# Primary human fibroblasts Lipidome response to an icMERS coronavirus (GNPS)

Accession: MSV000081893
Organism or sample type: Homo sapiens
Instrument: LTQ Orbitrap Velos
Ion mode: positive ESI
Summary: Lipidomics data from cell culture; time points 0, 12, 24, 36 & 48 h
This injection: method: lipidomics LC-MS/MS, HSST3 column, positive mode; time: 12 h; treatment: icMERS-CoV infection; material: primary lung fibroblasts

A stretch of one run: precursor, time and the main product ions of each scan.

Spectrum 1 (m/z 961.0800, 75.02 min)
106.943 : 40.1
171.116 : 100.0
233.818 : 33.9
244.997 : 59.5
291.233 : 61.7
327.293 : 37.6
338.229 : 34.3
550.998 : 36.3
553.912 : 34.0
953.084 : 36.1

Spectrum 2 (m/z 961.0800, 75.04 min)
633.830 : 5.7
661.822 : 5.3
901.065 : 4.6
926.065 : 30.0
927.079 : 6.9
929.004 : 4.5
942.280 : 6.8
943.189 : 43.6
944.074 : 100.0
945.022 : 22.9

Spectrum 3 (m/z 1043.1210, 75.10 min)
109.101 : 46.1
166.914 : 52.3
184.074 : 100.0
275.133 : 48.4
403.869 : 47.6
465.237 : 41.5
520.548 : 43.3
539.372 : 49.6
689.140 : 53.1
753.401 : 42.0

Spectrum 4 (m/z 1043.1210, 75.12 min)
687.841 : 6.8
715.831 : 4.4
969.251 : 5.6
983.309 : 11.0
985.262 : 4.8
990.120 : 10.1
1007.101 : 10.4
1008.225 : 100.0
1025.210 : 51.5
1026.370 : 38.7

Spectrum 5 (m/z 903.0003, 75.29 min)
590.776 : 14.4
591.770 : 6.0
603.636 : 10.3
646.846 : 7.3
647.922 : 4.4
842.903 : 2.9
884.520 : 5.3
885.209 : 48.8
886.139 : 100.0

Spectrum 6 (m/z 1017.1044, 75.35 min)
964.215 : 2.8
998.920 : 8.8
1000.230 : 100.0
1000.953 : 3.4

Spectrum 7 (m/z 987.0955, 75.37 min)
281.144 : 2.8
926.495 : 3.5
927.150 : 3.7
928.179 : 3.1
951.083 : 3.3
952.219 : 4.6
968.454 : 5.7
969.310 : 38.4
970.197 : 100.0
970.906 : 5.3

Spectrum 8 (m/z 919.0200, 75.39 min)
97.101 : 78.1
126.844 : 49.9
184.073 : 100.0
356.385 : 72.5
425.249 : 55.2
430.400 : 59.2
522.722 : 55.8
550.161 : 56.6
565.713 : 57.1
651.419 : 67.3

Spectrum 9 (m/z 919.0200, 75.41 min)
634.548 : 5.9
667.608 : 5.8
831.677 : 5.6
858.790 : 18.6
859.931 : 11.3
882.979 : 7.5
883.923 : 6.7
900.984 : 56.8
902.078 : 100.0
910.312 : 9.4

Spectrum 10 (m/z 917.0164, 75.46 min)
855.095 : 2.8
856.734 : 6.4
858.058 : 3.4
864.483 : 2.4
871.098 : 2.9
882.122 : 4.0
886.054 : 2.4
898.471 : 9.2
899.197 : 42.3
900.164 : 100.0

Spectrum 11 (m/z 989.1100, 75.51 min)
689.615 : 2.1
928.506 : 2.9
953.953 : 5.4
970.165 : 5.6
971.150 : 27.5
972.195 : 100.0
979.781 : 3.0

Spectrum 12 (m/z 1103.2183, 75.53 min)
792.881 : 17.4
795.025 : 17.0
919.936 : 17.9
928.790 : 19.2
1044.206 : 40.8
1048.119 : 43.8
1050.447 : 16.9
1067.286 : 22.5
1085.308 : 100.0
1086.104 : 27.8

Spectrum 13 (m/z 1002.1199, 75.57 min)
915.608 : 14.0
917.726 : 13.2
943.111 : 14.0
943.774 : 19.9
944.922 : 15.8
967.625 : 18.0
968.422 : 18.2
971.345 : 13.2
985.129 : 100.0
986.134 : 95.4

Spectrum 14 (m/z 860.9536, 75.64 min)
272.295 : 0.8
282.316 : 2.8
296.332 : 6.9
300.326 : 27.8
328.358 : 2.5
338.379 : 1.8
352.394 : 3.7
356.389 : 16.0
842.943 : 4.3
860.953 : 100.0

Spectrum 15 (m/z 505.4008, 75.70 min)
223.256 : 5.9
283.106 : 7.4
417.292 : 10.0
445.530 : 6.6
447.429 : 11.6
469.402 : 8.4
470.240 : 5.9
487.557 : 100.0
488.420 : 20.6
497.116 : 12.7

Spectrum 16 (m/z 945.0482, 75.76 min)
111.117 : 11.5
118.122 : 4.9
120.003 : 4.8
134.988 : 5.4
184.075 : 8.8
356.380 : 5.6
615.909 : 5.0
640.417 : 5.3
747.044 : 5.0
945.052 : 100.0

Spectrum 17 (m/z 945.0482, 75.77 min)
857.178 : 2.4
884.929 : 6.1
885.872 : 4.9
886.919 : 3.1
926.303 : 5.2
927.194 : 30.3
928.157 : 100.0
929.134 : 2.3

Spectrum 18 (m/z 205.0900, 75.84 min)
99.073 : 13.6
107.063 : 11.7
135.167 : 28.6
145.131 : 33.0
147.146 : 21.8
148.050 : 9.6
149.073 : 100.0
164.044 : 13.5
177.201 : 35.6
187.241 : 65.6

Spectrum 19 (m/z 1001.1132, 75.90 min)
782.980 : 11.4
912.665 : 18.0
923.151 : 17.9
939.137 : 15.5
941.243 : 23.1
943.074 : 21.4
958.336 : 11.7
982.632 : 14.5
983.249 : 100.0
984.192 : 89.6

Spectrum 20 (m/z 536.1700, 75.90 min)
149.045 : 37.0
167.056 : 11.8
223.064 : 10.4
281.051 : 56.0
299.062 : 100.0
344.977 : 11.8
359.029 : 14.9
415.037 : 54.7
476.871 : 10.8
503.108 : 10.9

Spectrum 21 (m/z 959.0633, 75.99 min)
646.860 : 38.1
647.824 : 19.5
941.210 : 64.2
942.215 : 100.0

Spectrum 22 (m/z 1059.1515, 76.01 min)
969.099 : 2.2
1024.207 : 4.1
1040.806 : 3.6
1041.625 : 12.4
1042.379 : 100.0
1043.216 : 2.5

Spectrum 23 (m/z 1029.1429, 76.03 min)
665.627 : 7.1
968.199 : 12.7
969.023 : 16.9
969.848 : 8.0
985.253 : 8.3
987.432 : 7.5
997.306 : 8.7
1011.225 : 58.9
1012.214 : 100.0
1012.923 : 8.5

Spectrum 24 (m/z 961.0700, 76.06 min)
352.394 : 13.7
353.397 : 9.8
633.711 : 7.4
646.722 : 38.8
647.726 : 93.1
648.730 : 25.8
651.720 : 7.6
942.056 : 43.1
943.058 : 18.9
961.070 : 100.0

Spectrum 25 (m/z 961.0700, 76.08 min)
647.886 : 15.7
648.814 : 5.6
926.165 : 28.5
927.134 : 7.6
942.332 : 46.3
943.181 : 50.1
944.045 : 100.0
945.059 : 12.5

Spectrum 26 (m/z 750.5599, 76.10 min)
361.343 : 21.3
364.314 : 63.3
387.326 : 27.4
390.394 : 62.5
392.330 : 16.9
609.582 : 18.9
674.741 : 13.7
732.124 : 28.9
732.899 : 100.0
733.933 : 36.9

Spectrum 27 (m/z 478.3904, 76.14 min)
391.259 : 10.1
418.302 : 15.7
419.318 : 12.5
420.320 : 20.3
421.203 : 9.8
434.503 : 8.8
443.491 : 11.2
459.503 : 16.5
460.427 : 100.0
461.420 : 73.9

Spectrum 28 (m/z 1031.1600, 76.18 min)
383.454 : 6.8
701.913 : 6.8
945.152 : 6.7
967.640 : 7.1
971.158 : 18.3
972.044 : 6.6
996.021 : 6.6
1009.282 : 6.7
1013.221 : 58.7
1014.157 : 100.0

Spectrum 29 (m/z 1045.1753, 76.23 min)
682.850 : 15.7
909.002 : 13.2
969.118 : 13.7
984.532 : 12.8
986.218 : 22.1
992.224 : 12.4
1009.449 : 22.7
1010.348 : 20.2
1027.133 : 98.8
1028.203 : 100.0

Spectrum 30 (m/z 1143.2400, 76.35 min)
794.854 : 18.7
880.733 : 16.3
891.805 : 27.5
929.482 : 13.9
1052.775 : 14.3
1055.481 : 25.3
1083.146 : 63.3
1090.499 : 19.5
1125.278 : 100.0
1126.274 : 40.0

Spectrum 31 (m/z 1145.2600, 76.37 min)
627.212 : 27.7
640.651 : 26.6
811.810 : 58.4
893.974 : 29.7
920.968 : 24.3
928.804 : 26.7
1013.041 : 30.5
1087.349 : 43.1
1127.543 : 100.0
1128.395 : 62.7

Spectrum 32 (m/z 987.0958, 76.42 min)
97.102 : 9.9
111.117 : 5.8
225.776 : 5.1
438.287 : 5.3
440.128 : 4.8
533.866 : 5.2
714.858 : 4.8
792.789 : 4.9
840.313 : 4.8
987.094 : 100.0

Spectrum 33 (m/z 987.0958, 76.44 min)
687.819 : 3.5
856.911 : 2.8
900.024 : 2.7
924.948 : 3.0
927.028 : 3.8
929.290 : 4.5
952.200 : 3.8
969.156 : 32.6
970.271 : 100.0
970.998 : 5.1

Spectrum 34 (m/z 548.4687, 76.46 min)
97.102 : 98.7
144.971 : 90.6
153.946 : 82.8
174.152 : 74.7
264.267 : 95.7
359.215 : 79.2
365.259 : 83.0
378.947 : 100.0
545.569 : 88.0

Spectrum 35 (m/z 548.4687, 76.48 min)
471.350 : 20.2
472.471 : 15.1
475.473 : 92.1
488.407 : 25.7
490.230 : 16.2
506.282 : 16.4
512.685 : 20.9
529.720 : 15.9
530.609 : 100.0
531.429 : 82.0

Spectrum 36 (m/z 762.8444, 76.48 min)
184.073 : 93.9
185.077 : 8.3
186.078 : 3.8
338.378 : 3.1
356.389 : 100.0
762.847 : 20.4

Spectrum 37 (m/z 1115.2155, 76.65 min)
862.876 : 18.0
885.867 : 21.4
892.021 : 13.9
994.866 : 25.8
1055.232 : 28.8
1056.309 : 16.8
1079.620 : 31.3
1086.581 : 17.1
1097.480 : 100.0
1098.306 : 13.8

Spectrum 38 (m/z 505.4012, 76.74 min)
281.146 : 5.7
283.088 : 11.9
445.436 : 14.9
447.275 : 16.1
461.487 : 7.5
463.652 : 5.8
469.514 : 24.7
487.465 : 100.0
488.444 : 16.1
497.169 : 10.4

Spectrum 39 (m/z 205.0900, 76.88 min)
109.094 : 16.3
126.036 : 8.6
143.113 : 11.9
149.055 : 100.0
160.106 : 9.2
163.198 : 17.4
175.207 : 6.6
177.178 : 17.7
187.233 : 29.5
188.167 : 10.9

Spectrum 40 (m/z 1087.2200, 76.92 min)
964.167 : 25.1
1025.267 : 17.3
1027.476 : 40.5
1042.295 : 26.8
1051.192 : 25.0
1052.299 : 34.1
1068.734 : 39.6
1069.454 : 90.0
1070.431 : 100.0
1079.700 : 21.6

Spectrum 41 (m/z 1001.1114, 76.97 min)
772.809 : 15.7
940.810 : 13.6
941.750 : 18.0
957.164 : 15.0
958.257 : 16.8
964.932 : 20.4
965.955 : 16.7
967.222 : 22.6
983.138 : 100.0
984.134 : 81.2

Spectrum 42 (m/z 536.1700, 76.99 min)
149.045 : 38.1
167.056 : 12.3
221.085 : 8.8
223.064 : 9.0
281.051 : 55.8
299.062 : 100.0
344.977 : 13.0
359.029 : 15.4
415.037 : 56.0
476.871 : 12.9

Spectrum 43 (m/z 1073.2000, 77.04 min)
689.553 : 9.9
890.895 : 17.2
970.217 : 13.4
985.166 : 12.2
1013.047 : 21.7
1013.970 : 17.1
1014.959 : 14.7
1055.143 : 43.9
1056.173 : 100.0
1056.963 : 10.4

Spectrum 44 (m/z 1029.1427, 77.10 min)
656.705 : 9.3
897.093 : 9.8
902.082 : 9.0
939.686 : 9.8
970.128 : 13.0
971.804 : 12.4
993.813 : 9.3
998.990 : 11.6
1011.236 : 74.6
1012.253 : 100.0

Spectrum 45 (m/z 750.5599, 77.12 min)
364.235 : 97.5
387.299 : 32.2
390.350 : 46.7
577.793 : 64.4
578.819 : 39.7
579.806 : 29.3
626.796 : 25.8
690.611 : 27.7
732.847 : 100.0
733.721 : 25.7

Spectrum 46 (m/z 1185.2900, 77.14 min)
810.617 : 21.8
866.204 : 22.5
949.685 : 22.2
1054.379 : 24.5
1079.433 : 30.9
1106.421 : 32.8
1127.341 : 21.8
1137.275 : 22.8
1167.421 : 100.0
1168.410 : 75.1

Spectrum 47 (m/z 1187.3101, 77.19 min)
649.751 : 6.9
704.673 : 6.5
779.979 : 6.8
1031.785 : 6.8
1127.163 : 10.2
1128.684 : 8.8
1169.267 : 31.4
1184.567 : 6.8
1185.587 : 9.1
1187.298 : 100.0

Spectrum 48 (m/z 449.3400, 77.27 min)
141.040 : 54.2
289.252 : 27.9
290.261 : 77.3
291.232 : 87.6
308.311 : 31.4
309.272 : 31.1
391.386 : 22.2
413.495 : 25.2
431.383 : 100.0
432.373 : 25.4

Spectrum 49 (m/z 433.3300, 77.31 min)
98.984 : 100.0
149.024 : 2.3
208.953 : 24.8
210.950 : 33.0
212.947 : 6.0
320.920 : 7.2
322.916 : 5.6
433.329 : 3.2

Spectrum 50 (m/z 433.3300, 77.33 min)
127.115 : 17.0
141.117 : 19.6
275.172 : 40.2
289.271 : 31.1
293.272 : 14.2
318.965 : 13.8
320.970 : 100.0
322.988 : 69.2
415.429 : 33.1
416.388 : 18.5

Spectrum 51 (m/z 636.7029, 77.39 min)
324.364 : 17.4
352.437 : 15.1
618.809 : 100.0
619.874 : 32.6

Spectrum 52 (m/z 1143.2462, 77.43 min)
788.718 : 10.1
891.665 : 22.4
924.881 : 10.8
1068.495 : 13.8
1083.183 : 10.6
1084.010 : 12.9
1088.094 : 12.2
1099.876 : 22.8
1125.411 : 51.0
1126.473 : 100.0

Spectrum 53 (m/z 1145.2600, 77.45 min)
457.311 : 21.1
599.148 : 18.2
671.936 : 17.7
796.905 : 18.8
892.697 : 28.2
1001.230 : 21.5
1061.329 : 20.6
1127.323 : 96.5
1128.288 : 100.0
1136.621 : 35.2

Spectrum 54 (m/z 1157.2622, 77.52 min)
756.792 : 14.5
926.989 : 14.7
950.931 : 14.1
1027.346 : 14.6
1060.209 : 17.0
1097.194 : 26.5
1099.493 : 35.6
1110.625 : 13.9
1139.189 : 73.6
1140.383 : 100.0

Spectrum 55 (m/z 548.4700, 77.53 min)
99.091 : 56.7
103.036 : 59.1
120.995 : 100.0
123.082 : 65.1
133.086 : 89.1
142.051 : 76.9
239.177 : 55.8
244.098 : 58.2
304.118 : 65.8
489.533 : 60.9

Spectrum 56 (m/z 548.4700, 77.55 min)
361.268 : 10.4
419.464 : 10.9
461.350 : 10.8
463.499 : 12.5
471.333 : 14.8
474.890 : 20.3
475.563 : 100.0
490.479 : 21.5
530.529 : 92.6
531.455 : 87.6

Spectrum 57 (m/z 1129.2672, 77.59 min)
535.616 : 4.8
733.637 : 4.8
936.637 : 8.0
968.234 : 6.1
996.974 : 4.9
1071.047 : 5.6
1111.113 : 16.6
1112.018 : 7.8
1120.802 : 5.5
1129.273 : 100.0

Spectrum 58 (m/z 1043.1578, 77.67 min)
879.701 : 10.9
882.982 : 13.5
900.289 : 10.5
909.562 : 19.7
954.886 : 12.8
983.060 : 28.7
984.203 : 23.6
1008.133 : 11.0
1025.072 : 100.0
1026.240 : 85.4

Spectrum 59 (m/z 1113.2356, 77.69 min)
828.956 : 4.0
975.204 : 4.0
1052.113 : 4.0
1053.069 : 4.7
1054.969 : 10.6
1077.760 : 10.9
1081.365 : 5.5
1095.450 : 29.6
1096.366 : 7.0
1113.246 : 100.0

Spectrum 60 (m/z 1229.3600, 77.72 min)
575.685 : 20.6
628.808 : 20.9
895.828 : 16.8
903.889 : 18.1
1107.311 : 16.5
1169.354 : 30.5
1170.168 : 27.3
1182.656 : 17.4
1211.491 : 100.0
1212.393 : 58.1

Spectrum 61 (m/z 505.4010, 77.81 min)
281.138 : 7.2
283.078 : 12.6
343.056 : 7.2
445.358 : 13.4
447.358 : 21.8
463.358 : 9.4
469.555 : 12.2
487.488 : 100.0
488.534 : 11.5
497.147 : 23.8

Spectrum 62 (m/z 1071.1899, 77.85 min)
563.773 : 16.2
871.350 : 16.8
998.121 : 12.9
1010.187 : 13.1
1011.094 : 28.7
1012.255 : 21.5
1035.029 : 12.8
1036.143 : 11.9
1053.194 : 35.8
1054.285 : 100.0

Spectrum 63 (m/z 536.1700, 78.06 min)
149.045 : 47.1
167.056 : 14.9
223.064 : 9.7
281.051 : 54.4
299.062 : 100.0
344.977 : 20.6
359.029 : 15.4
415.037 : 42.0
417.858 : 11.5
476.871 : 12.7

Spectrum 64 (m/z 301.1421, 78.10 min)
95.085 : 4.8
106.906 : 5.6
109.101 : 4.4
137.135 : 4.8
185.898 : 4.1
240.232 : 42.4
259.162 : 4.4
277.824 : 10.0
283.324 : 5.1
301.142 : 100.0

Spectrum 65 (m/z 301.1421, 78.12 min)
113.077 : 27.0
189.135 : 36.5
213.219 : 38.0
225.253 : 26.2
241.280 : 58.3
258.970 : 34.6
271.156 : 23.1
273.342 : 35.2
283.215 : 100.0
284.218 : 37.0

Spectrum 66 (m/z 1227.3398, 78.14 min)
894.016 : 17.6
999.001 : 38.4
1142.765 : 19.9
1146.790 : 20.3
1153.122 : 17.7
1167.696 : 27.1
1168.463 : 30.5
1171.303 : 26.4
1209.451 : 76.2
1210.403 : 100.0

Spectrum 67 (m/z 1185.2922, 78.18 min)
634.501 : 6.1
894.212 : 5.7
1084.541 : 7.8
1125.339 : 8.4
1126.095 : 7.8
1127.237 : 12.5
1149.431 : 8.6
1167.045 : 17.2
1168.404 : 100.0
1177.409 : 8.9

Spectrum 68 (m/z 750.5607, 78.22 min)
361.362 : 14.9
364.422 : 27.5
387.426 : 17.8
390.349 : 44.9
626.872 : 18.1
690.734 : 11.3
692.776 : 16.5
707.617 : 12.8
732.581 : 100.0
733.657 : 21.0

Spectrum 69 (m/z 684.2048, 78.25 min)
149.045 : 47.1
221.084 : 33.9
225.043 : 43.2
239.095 : 24.0
285.010 : 40.1
299.062 : 23.6
341.018 : 46.2
355.070 : 28.4
359.029 : 100.0
552.608 : 93.8

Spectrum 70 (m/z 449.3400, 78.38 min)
85.051 : 13.4
141.079 : 52.0
142.121 : 25.9
289.143 : 25.4
290.175 : 60.1
291.230 : 66.6
309.206 : 29.0
431.380 : 100.0
432.285 : 17.7
433.169 : 22.3

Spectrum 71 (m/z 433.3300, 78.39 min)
98.984 : 100.0
149.024 : 2.1
208.953 : 10.5
210.950 : 12.7

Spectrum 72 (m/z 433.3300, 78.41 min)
127.092 : 20.5
141.136 : 26.3
211.045 : 15.1
275.158 : 49.9
289.311 : 41.2
318.983 : 14.5
321.017 : 100.0
322.991 : 99.5
415.300 : 31.7
416.316 : 30.4

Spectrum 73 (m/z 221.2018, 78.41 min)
160.927 : 1.8
165.055 : 0.6
203.144 : 0.5
221.201 : 100.0

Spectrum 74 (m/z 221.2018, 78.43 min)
125.159 : 6.7
141.180 : 6.5
161.206 : 8.5
162.013 : 6.4
163.176 : 10.5
165.210 : 16.6
177.221 : 7.6
179.166 : 19.4
203.225 : 100.0
204.238 : 18.0

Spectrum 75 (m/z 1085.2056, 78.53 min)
658.068 : 17.2
909.966 : 15.9
972.110 : 19.8
1000.387 : 20.2
1025.182 : 28.9
1026.153 : 41.5
1027.482 : 39.4
1049.164 : 26.8
1067.269 : 100.0
1068.115 : 99.1

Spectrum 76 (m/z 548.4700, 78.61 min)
102.129 : 52.4
120.995 : 83.8
133.086 : 100.0
242.292 : 36.3
305.134 : 50.6
317.061 : 34.5
413.507 : 36.7
445.434 : 38.0
474.211 : 36.9
497.873 : 39.0

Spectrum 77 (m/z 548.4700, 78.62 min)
463.381 : 15.8
475.449 : 75.6
485.540 : 10.8
488.268 : 11.7
489.399 : 20.2
490.376 : 11.5
504.504 : 15.3
512.616 : 9.7
530.493 : 100.0
531.480 : 77.8

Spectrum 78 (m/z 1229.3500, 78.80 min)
908.713 : 20.9
943.785 : 17.4
989.125 : 16.6
998.291 : 37.6
1009.420 : 18.5
1144.274 : 23.5
1156.000 : 17.2
1168.921 : 26.2
1211.213 : 48.7
1212.621 : 100.0

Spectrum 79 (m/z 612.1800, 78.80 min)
149.045 : 31.1
221.084 : 31.3
239.095 : 22.9
285.010 : 39.6
287.007 : 28.4
299.062 : 21.4
355.070 : 60.9
356.070 : 38.4
357.068 : 100.0
402.983 : 18.0

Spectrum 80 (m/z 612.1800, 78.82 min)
281.035 : 5.6
283.088 : 6.3
355.076 : 60.1
356.071 : 42.8
357.063 : 100.0
373.204 : 7.5
579.210 : 8.8
593.673 : 10.7
594.652 : 12.0
595.423 : 12.0

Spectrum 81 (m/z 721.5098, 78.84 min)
595.281 : 27.7
606.745 : 16.2
645.567 : 19.1
647.638 : 19.3
661.450 : 45.9
685.577 : 20.9
702.888 : 26.6
703.742 : 100.0
704.745 : 64.2
705.585 : 17.9

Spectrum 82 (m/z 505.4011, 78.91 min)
283.100 : 13.7
417.094 : 15.5
420.134 : 12.8
445.367 : 16.3
446.358 : 11.6
447.316 : 26.6
469.088 : 8.0
487.426 : 100.0
488.286 : 31.8
496.991 : 15.7

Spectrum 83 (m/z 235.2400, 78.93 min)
109.102 : 2.2
118.123 : 100.0
179.107 : 11.3
217.196 : 2.2

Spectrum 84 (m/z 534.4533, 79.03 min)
296.354 : 8.7
403.155 : 9.0
447.295 : 9.3
449.104 : 8.4
471.284 : 9.7
474.215 : 23.5
475.155 : 17.9
516.497 : 100.0
517.480 : 55.1
526.101 : 8.7

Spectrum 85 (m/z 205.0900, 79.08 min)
95.122 : 13.2
135.103 : 11.7
147.033 : 28.9
149.072 : 34.9
159.061 : 13.0
159.884 : 14.9
163.103 : 37.0
164.007 : 30.4
169.124 : 9.8
187.164 : 100.0

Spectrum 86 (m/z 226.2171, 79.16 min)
86.116 : 36.5
136.104 : 3.9
141.131 : 21.8
150.184 : 22.5
155.179 : 6.0
166.127 : 87.9
167.135 : 100.0
167.893 : 11.9
184.232 : 5.7
209.206 : 18.3

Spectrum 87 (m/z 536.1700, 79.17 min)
149.045 : 42.1
167.056 : 12.5
223.064 : 10.5
281.051 : 56.5
299.062 : 100.0
344.977 : 13.9
359.029 : 15.7
415.037 : 53.6
476.871 : 19.9
503.108 : 10.1

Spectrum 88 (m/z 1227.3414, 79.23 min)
811.740 : 8.6
981.818 : 10.9
997.110 : 13.7
1107.995 : 8.2
1151.311 : 8.0
1180.499 : 11.3
1184.108 : 9.3
1193.942 : 10.8
1210.210 : 33.5
1211.484 : 100.0

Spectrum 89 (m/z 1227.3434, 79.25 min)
711.760 : 14.2
976.900 : 11.3
1078.140 : 10.1
1080.403 : 18.6
1167.194 : 17.7
1192.468 : 12.2
1208.900 : 10.4
1209.665 : 13.6
1210.478 : 100.0
1218.865 : 12.0

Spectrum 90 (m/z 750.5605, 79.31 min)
364.284 : 73.1
387.072 : 39.4
390.395 : 45.5
392.364 : 52.0
626.664 : 40.0
663.647 : 34.0
674.729 : 24.9
690.568 : 65.2
732.725 : 100.0
733.773 : 39.8

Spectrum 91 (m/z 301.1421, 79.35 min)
125.114 : 40.6
171.086 : 22.7
190.151 : 25.5
240.201 : 100.0
241.151 : 47.7
242.037 : 24.9
245.119 : 19.3
255.272 : 42.3
258.194 : 37.3
283.154 : 99.9

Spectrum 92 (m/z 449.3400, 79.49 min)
141.086 : 42.5
289.204 : 35.7
290.276 : 79.8
291.303 : 53.0
308.299 : 27.9
309.280 : 25.6
389.312 : 28.3
391.406 : 16.2
431.487 : 100.0
433.308 : 24.6

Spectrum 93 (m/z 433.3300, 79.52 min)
127.021 : 16.3
141.057 : 17.4
210.996 : 13.5
275.242 : 25.6
289.161 : 34.0
319.003 : 10.6
320.976 : 100.0
322.933 : 77.4
415.358 : 25.5
416.353 : 22.3

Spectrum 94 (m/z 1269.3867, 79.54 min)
551.275 : 6.3
879.050 : 8.0
1135.520 : 7.7
1149.509 : 6.4
1154.902 : 6.1
1178.269 : 6.5
1210.212 : 7.8
1251.436 : 19.2
1252.505 : 100.0
1253.207 : 14.0

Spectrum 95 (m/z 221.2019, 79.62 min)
151.123 : 0.7
160.927 : 1.8
161.133 : 0.5
165.055 : 0.7
175.113 : 0.5
179.107 : 0.6
192.162 : 0.8
193.122 : 0.6
221.201 : 100.0

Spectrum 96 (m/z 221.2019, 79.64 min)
105.104 : 10.9
107.147 : 9.1
109.050 : 8.3
123.137 : 13.1
161.031 : 15.1
178.154 : 5.9
179.133 : 14.9
193.179 : 25.4
203.136 : 100.0
204.223 : 8.1

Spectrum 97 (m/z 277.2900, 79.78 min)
132.141 : 38.5
146.116 : 100.0
203.194 : 7.5
219.218 : 3.4
221.214 : 5.1
231.161 : 3.8
235.191 : 7.4
259.209 : 15.5
260.208 : 4.0

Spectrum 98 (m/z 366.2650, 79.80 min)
279.151 : 8.8
282.199 : 7.4
306.245 : 13.5
307.206 : 13.2
308.318 : 19.5
321.310 : 11.0
330.385 : 12.8
331.233 : 17.7
348.327 : 100.0
349.335 : 37.6

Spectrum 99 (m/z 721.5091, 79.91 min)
636.392 : 19.2
661.679 : 35.8
662.728 : 26.2
663.698 : 26.8
685.727 : 43.8
686.915 : 23.9
702.802 : 34.7
703.711 : 100.0
704.691 : 56.3
705.645 : 30.0

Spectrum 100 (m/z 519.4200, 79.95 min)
387.394 : 8.9
457.675 : 7.8
459.261 : 17.4
461.406 : 24.8
475.473 : 8.3
483.426 : 8.6
501.528 : 100.0
502.414 : 23.6
503.266 : 14.8
510.746 : 7.7

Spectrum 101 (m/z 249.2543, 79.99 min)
118.123 : 36.1
132.138 : 100.0

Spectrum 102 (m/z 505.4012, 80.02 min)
283.123 : 16.8
417.310 : 9.0
429.472 : 8.4
431.334 : 8.6
445.498 : 14.9
447.337 : 16.0
469.518 : 15.3
487.465 : 100.0
488.329 : 20.4
497.201 : 25.3

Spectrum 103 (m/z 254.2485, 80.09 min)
100.125 : 36.5
114.152 : 13.8
155.165 : 14.1
194.157 : 24.3
195.221 : 97.8
208.213 : 12.0
212.160 : 21.5
219.182 : 15.5
236.267 : 100.0
237.267 : 70.4

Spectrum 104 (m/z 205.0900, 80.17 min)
131.098 : 10.2
133.009 : 10.4
140.165 : 5.0
144.105 : 3.4
149.085 : 100.0
177.168 : 21.0
187.158 : 39.7
188.108 : 10.3

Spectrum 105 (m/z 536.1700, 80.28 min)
149.045 : 40.5
167.056 : 12.9
221.084 : 9.2
281.052 : 55.7
299.062 : 100.0
344.977 : 13.5
359.029 : 16.3
415.037 : 52.8
476.871 : 19.2
503.109 : 9.4

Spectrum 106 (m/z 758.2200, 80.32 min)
149.045 : 33.9
184.073 : 100.0
221.085 : 16.3
225.043 : 18.3
281.051 : 29.3
299.062 : 49.5
341.018 : 14.9
355.070 : 16.9
359.029 : 41.2
415.037 : 18.9

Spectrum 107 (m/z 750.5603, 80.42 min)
364.325 : 42.8
387.179 : 16.9
390.440 : 22.6
392.366 : 23.7
626.741 : 33.5
663.711 : 15.0
690.811 : 20.3
714.503 : 14.1
732.686 : 100.0
733.787 : 44.1

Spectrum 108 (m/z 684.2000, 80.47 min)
149.045 : 32.4
221.084 : 28.2
225.043 : 28.6
239.095 : 21.6
285.010 : 22.2
299.062 : 17.7
341.018 : 45.5
355.071 : 43.0
359.029 : 100.0
552.608 : 91.3

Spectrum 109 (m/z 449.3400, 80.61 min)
141.119 : 53.6
142.149 : 60.2
289.337 : 38.7
290.306 : 97.0
291.237 : 79.9
308.129 : 44.4
309.223 : 38.1
391.457 : 34.2
431.429 : 100.0
433.244 : 36.5

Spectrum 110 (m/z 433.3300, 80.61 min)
98.984 : 100.0
208.953 : 10.7
210.950 : 12.1

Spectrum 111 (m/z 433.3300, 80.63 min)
127.057 : 15.9
141.062 : 18.8
210.968 : 9.7
275.105 : 43.7
289.166 : 41.6
318.921 : 18.1
320.903 : 100.0
322.906 : 68.0
415.320 : 26.6
416.257 : 16.0

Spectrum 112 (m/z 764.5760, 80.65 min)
579.613 : 22.0
623.696 : 24.1
676.334 : 12.7
679.511 : 13.6
704.647 : 26.1
729.698 : 19.7
734.308 : 13.4
746.724 : 100.0
747.921 : 41.3
755.893 : 14.4

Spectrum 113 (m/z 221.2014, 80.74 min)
151.123 : 0.8
160.927 : 1.6
165.055 : 0.7
179.107 : 0.7
192.162 : 0.6
193.122 : 0.6
221.201 : 100.0

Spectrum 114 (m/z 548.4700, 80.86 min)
96.097 : 52.5
106.903 : 66.7
120.995 : 100.0
133.085 : 63.1
149.812 : 42.0
150.982 : 42.8
175.096 : 51.0
220.280 : 42.7
392.411 : 50.8
456.932 : 45.5

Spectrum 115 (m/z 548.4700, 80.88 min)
471.267 : 15.2
475.366 : 81.5
488.417 : 19.6
489.354 : 9.3
490.328 : 17.6
506.313 : 8.9
513.481 : 10.7
529.596 : 13.1
530.517 : 100.0
531.413 : 81.7

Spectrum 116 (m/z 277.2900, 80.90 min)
132.145 : 34.7
146.145 : 100.0
203.177 : 2.7
217.229 : 2.2
221.215 : 4.2
235.258 : 5.5
259.300 : 12.5

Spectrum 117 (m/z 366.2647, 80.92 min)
220.130 : 9.1
236.245 : 13.1
280.185 : 11.7
306.200 : 41.7
309.099 : 19.5
320.212 : 11.6
331.232 : 8.5
338.371 : 15.4
348.263 : 100.0
349.353 : 45.2

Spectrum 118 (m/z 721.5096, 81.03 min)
353.258 : 17.8
595.522 : 25.0
645.682 : 17.3
647.488 : 23.2
661.466 : 65.7
685.906 : 23.7
702.804 : 42.2
703.735 : 100.0
704.814 : 19.2
705.552 : 15.1
